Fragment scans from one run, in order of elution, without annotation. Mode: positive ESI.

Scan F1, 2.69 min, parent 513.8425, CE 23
505.3900  99; 481.9054  91; 462.4032  87; 399.0978  96; 293.2694  93; 288.2970  100; 263.7180  98; 159.1174  87; 80.9482  97; 77.0375  84

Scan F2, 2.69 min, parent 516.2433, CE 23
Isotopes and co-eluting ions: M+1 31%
516.2428  100; 453.3748  1; 228.9730  1; 155.8514  1; 155.0827  1; 144.9140  1; 129.8415  1; 114.0599  1

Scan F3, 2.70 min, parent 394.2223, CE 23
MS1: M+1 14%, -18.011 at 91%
371.9718  75; 228.9643  74; 225.1120  100; 217.2588  65; 115.9363  60

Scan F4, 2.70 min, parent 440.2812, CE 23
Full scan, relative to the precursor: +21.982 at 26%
420.1362  58; 378.6619  56; 367.7211  51; 324.7328  59; 312.1323  52; 240.2784  51; 228.7876  63; 202.0894  100; 153.8751  53; 56.9241  59

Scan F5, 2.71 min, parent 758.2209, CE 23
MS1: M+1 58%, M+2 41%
758.2195  8; 503.1081  60; 429.0875  50; 415.0358  32; 359.0280  29; 355.0703  35; 341.0188  13; 299.0615  100; 295.1034  10; 281.0509  29; 239.0951  22; 225.0435  10; 221.0847  17; 203.0851  22; 170.1320  4; 167.0558  7; 149.0447  9; 135.1535  5; 80.9480  9

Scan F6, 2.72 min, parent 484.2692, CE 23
466.7760  90; 430.2576  84; 410.8495  100; 220.0877  81; 210.2436  84; 77.9846  78

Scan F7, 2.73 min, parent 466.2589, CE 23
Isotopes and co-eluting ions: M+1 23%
346.2703  89; 228.9711  99; 215.8231  100; 149.9085  76; 129.0139  75; 105.0481  95; 92.1016  94; 90.0670  82; 80.9480  97

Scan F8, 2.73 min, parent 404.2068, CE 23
264.3017  51; 252.0149  56; 202.0894  100; 176.8362  51; 166.1701  57; 160.1284  54; 158.0182  61; 128.0822  50

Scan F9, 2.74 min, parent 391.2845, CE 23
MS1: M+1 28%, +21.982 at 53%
355.9216  98; 164.1909  100; 80.9478  90; 55.9234  93

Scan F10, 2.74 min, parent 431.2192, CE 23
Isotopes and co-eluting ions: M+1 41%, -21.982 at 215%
431.2185  100; 419.6887  5; 361.0287  6; 146.1219  5

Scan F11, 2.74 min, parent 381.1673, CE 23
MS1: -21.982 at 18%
381.1710  100; 313.1840  9; 303.0472  8; 296.0166  8; 274.2401  8; 136.9960  10; 125.0007  8; 65.0657  9; 59.9713  9

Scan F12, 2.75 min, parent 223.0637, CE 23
223.0632  100; 207.0328  19; 54.0274  11

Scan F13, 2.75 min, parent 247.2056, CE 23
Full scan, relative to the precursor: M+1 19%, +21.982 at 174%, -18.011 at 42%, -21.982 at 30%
247.2056  100; 229.1954  18; 228.9730  16; 202.0894  29; 117.1234  12

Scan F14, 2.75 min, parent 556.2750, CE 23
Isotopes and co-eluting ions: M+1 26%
528.7486  96; 421.9043  100; 299.9229  95; 145.9841  90

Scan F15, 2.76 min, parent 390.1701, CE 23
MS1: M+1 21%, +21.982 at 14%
268.0960  100; 131.0855  61; 94.9186  48; 86.9542  43; 77.0513  46

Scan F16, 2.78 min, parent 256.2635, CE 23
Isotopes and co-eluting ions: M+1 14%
256.2632  100

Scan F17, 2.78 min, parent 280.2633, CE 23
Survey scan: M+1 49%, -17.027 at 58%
280.2640  100; 240.0811  19; 182.2370  20; 130.9395  23; 114.0835  22; 103.0807  18; 101.1075  19; 80.0158  18; 72.9981  17

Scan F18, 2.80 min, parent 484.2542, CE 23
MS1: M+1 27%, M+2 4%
468.6806  88; 267.1729  90; 259.7442  90; 186.9507  95; 77.0560  100

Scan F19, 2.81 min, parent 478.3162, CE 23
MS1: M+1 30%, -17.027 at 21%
425.8978  86; 363.3582  85; 347.8942  83; 165.2108  74; 80.9479  100

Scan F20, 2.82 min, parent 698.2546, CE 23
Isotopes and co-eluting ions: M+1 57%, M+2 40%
674.4796  73; 459.4400  80; 370.3344  81; 327.0125  91; 221.0849  100; 200.1310  81; 155.8864  68; 145.9262  78

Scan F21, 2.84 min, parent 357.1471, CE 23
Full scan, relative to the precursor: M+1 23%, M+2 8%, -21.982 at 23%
357.1469  100; 353.7266  4; 353.0104  4; 332.1969  4; 287.0063  5; 248.2620  4; 202.0778  21; 192.8871  4; 188.1546  4; 173.9810  5; 130.8239  4; 61.0231  5

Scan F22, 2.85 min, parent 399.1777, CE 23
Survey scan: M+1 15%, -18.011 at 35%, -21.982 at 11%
399.1776  100; 262.1260  2; 230.1652  2; 203.0801  2; 202.0779  14; 137.8194  2; 129.9607  2; 97.9676  2; 52.8991  2

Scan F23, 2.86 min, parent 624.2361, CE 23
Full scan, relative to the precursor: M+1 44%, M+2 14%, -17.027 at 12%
534.9478  16; 484.1548  16; 410.4843  15; 346.1078  16; 213.2732  17; 202.0776  100; 151.8772  15; 121.0248  15

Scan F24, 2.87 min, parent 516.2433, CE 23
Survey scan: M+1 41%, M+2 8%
516.2429  100; 408.2007  1; 388.8444  1; 321.9624  1; 203.0816  1; 202.0775  5

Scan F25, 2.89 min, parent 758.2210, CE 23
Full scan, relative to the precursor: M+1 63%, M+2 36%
503.1072  60; 429.0890  52; 415.0366  33; 412.7862  5; 362.9428  6; 359.0281  39; 355.0690  39; 341.0180  10; 299.0616  100; 281.0502  40; 239.0948  29; 225.0428  6; 221.0847  12; 217.0530  6; 202.0894  11; 167.0556  10; 149.0450  12; 80.9480  7

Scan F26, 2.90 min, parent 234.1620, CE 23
234.1619  100; 198.1851  12; 181.1595  6; 163.1483  8

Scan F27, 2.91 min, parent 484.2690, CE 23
202.0895  100; 169.1879  53; 151.9637  45; 121.9644  44; 80.9805  43

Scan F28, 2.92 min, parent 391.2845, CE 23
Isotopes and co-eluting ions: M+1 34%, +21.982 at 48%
230.8875  92; 81.0554  92; 80.9479  93; 68.8969  100; 58.0443  94

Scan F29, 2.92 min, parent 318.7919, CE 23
234.0866  97; 206.9536  92; 199.9648  88; 194.2467  99; 119.0527  93; 101.0744  87; 94.0066  86; 51.0467  100

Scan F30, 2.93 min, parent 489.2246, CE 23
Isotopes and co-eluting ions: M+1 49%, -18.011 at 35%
489.2251  100; 227.1403  5; 175.8854  6; 141.8855  5; 63.0231  5

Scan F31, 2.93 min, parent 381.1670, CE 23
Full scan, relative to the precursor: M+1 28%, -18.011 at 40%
381.1692  100; 300.0955  7; 107.0063  7; 93.0083  6; 90.9781  6

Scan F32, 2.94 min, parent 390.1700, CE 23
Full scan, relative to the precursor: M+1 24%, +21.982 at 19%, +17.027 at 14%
230.8753  48; 202.0896  100; 154.8932  61; 131.0854  69; 117.0698  67

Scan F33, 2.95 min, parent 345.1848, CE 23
317.9396  56; 203.8223  52; 202.0895  100; 164.0688  50

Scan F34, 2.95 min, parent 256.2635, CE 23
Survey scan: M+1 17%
256.2632  100

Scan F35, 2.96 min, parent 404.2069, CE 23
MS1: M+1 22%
375.9941  50; 355.2613  50; 228.9695  100; 164.8091  51; 110.0659  64

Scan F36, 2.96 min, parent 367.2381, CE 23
367.2419  100; 322.1802  22; 281.9340  13; 190.0863  15; 176.1435  44; 71.0951  13; 65.9013  12

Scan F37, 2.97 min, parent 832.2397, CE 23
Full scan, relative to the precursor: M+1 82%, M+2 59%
758.6230  8; 720.7184  8; 650.5803  8; 509.9742  9; 498.3046  9; 429.0892  16; 415.0355  16; 355.0693  100; 299.0619  25; 281.0508  12; 241.8875  7; 239.0948  14; 232.0634  8; 228.9699  9; 221.0849  14; 202.0893  14; 195.7773  8; 91.9141  9

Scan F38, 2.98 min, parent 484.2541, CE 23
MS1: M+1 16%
203.0853  100; 111.0560  22; 76.0893  22

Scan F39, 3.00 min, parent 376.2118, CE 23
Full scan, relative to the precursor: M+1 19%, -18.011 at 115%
263.8956  84; 224.9243  100; 220.0028  97; 136.1253  91; 52.9642  98

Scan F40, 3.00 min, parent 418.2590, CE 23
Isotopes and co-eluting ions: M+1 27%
122.1402  85; 121.0223  92; 80.9477  95; 75.8831  90; 57.9340  100

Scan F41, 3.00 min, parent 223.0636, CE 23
223.0639  100; 207.0316  14; 203.0857  72; 145.0643  14; 51.9876  14

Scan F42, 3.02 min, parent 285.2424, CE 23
174.8534  91; 61.9707  88; 52.9411  100

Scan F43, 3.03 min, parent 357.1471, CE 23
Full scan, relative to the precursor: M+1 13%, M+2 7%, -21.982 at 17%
357.1472  100; 140.9509  4; 76.0852  4; 53.0285  5

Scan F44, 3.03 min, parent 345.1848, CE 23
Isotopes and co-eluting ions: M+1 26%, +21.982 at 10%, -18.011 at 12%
209.8208  98; 203.2936  93; 147.8656  98; 131.2760  98; 129.4133  90; 113.6745  99; 89.0412  100; 86.2323  95; 84.4794  97; 72.3159  87; 72.1698  95; 59.2088  96; 56.7570  86

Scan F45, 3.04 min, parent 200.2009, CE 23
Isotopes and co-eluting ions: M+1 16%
200.2008  100; 88.0757  1

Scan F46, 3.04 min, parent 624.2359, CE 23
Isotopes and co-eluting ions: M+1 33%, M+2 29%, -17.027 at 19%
533.7375  21; 531.2582  21; 281.1802  19; 203.0853  100

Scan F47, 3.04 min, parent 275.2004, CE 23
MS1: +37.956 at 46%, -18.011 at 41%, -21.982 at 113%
275.2008  100; 200.0615  14

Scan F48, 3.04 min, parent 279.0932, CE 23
279.0930  100; 209.2490  7; 103.9211  6

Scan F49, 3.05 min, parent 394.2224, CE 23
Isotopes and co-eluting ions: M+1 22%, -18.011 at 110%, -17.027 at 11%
319.2344  68; 266.0569  66; 248.0797  72; 225.1127  100; 144.1881  80; 115.9469  78; 54.9390  72

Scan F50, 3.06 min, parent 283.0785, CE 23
283.0786  100; 202.0894  7; 192.1565  4; 154.0390  4

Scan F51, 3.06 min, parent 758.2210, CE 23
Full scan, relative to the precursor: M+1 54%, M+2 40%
758.2211  10; 673.2546  5; 503.1067  54; 486.4590  5; 429.0884  56; 415.0366  43; 359.0276  29; 355.0696  47; 345.8807  5; 344.9741  5; 341.0189  8; 299.0616  100; 295.1033  8; 281.0509  30; 239.0953  14; 225.0439  9; 221.0843  11; 185.7798  5; 167.0558  6; 149.0455  10; 96.0066  5; 80.9482  5

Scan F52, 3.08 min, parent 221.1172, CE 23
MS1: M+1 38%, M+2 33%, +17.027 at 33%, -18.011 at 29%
221.1172  100; 194.0297  2; 140.9308  2; 90.9767  4

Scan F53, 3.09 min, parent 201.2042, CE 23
201.2044  100; 88.0435  1; 62.9636  1

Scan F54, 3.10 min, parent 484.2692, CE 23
484.2750  100; 453.7293  30; 450.1603  34; 450.0441  32; 389.8532  32; 374.0196  29; 202.0895  69; 122.0926  32; 58.0542  31

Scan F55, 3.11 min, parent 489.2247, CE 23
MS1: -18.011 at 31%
489.2246  100; 455.7438  6; 400.9853  6; 202.0780  37; 75.9196  6

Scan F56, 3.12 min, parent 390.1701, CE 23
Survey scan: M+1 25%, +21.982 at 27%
295.9979  15; 268.0971  34; 225.2600  14; 202.0776  100

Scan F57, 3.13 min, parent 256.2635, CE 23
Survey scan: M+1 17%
256.2632  100; 202.0776  1

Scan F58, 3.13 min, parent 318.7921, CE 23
264.2248  15; 248.8663  15; 202.0776  100; 131.1281  14

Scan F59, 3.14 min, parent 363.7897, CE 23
202.0775  100; 195.1235  26; 76.8847  20; 68.0878  19; 61.0386  19

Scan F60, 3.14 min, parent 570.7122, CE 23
534.9774  14; 509.9913  15; 421.8170  14; 417.3451  16; 378.0363  15; 371.2286  14; 354.0186  15; 202.0772  100; 152.8866  15; 128.1099  13; 108.8798  13

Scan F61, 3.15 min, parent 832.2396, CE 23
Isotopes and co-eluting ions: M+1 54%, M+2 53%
429.0866  10; 415.0369  22; 359.0305  12; 355.0699  100; 299.0623  27; 281.0512  10; 259.7441  9; 239.0958  15; 221.0842  15

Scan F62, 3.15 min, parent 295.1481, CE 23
295.1494  100; 228.9663  16; 217.1013  70; 126.1144  14

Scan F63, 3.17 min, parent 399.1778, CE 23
399.3262  4; 399.2502  15; 399.1778  100

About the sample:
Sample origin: Homo sapiens
Instrument: Thermo Orbitrap Exploris 240
Study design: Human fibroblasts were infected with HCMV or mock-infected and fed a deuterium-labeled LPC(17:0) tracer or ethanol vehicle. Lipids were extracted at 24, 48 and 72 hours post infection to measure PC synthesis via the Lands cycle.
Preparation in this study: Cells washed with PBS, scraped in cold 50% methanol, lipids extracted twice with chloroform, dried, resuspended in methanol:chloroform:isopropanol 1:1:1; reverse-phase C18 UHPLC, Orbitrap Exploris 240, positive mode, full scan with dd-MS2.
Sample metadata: material: cultured fibroblast cells; strain: HFF-hTERT fibroblasts; time: 48 hours post infection; treatment: HCMV infection (TB40/E-GFP)
Study: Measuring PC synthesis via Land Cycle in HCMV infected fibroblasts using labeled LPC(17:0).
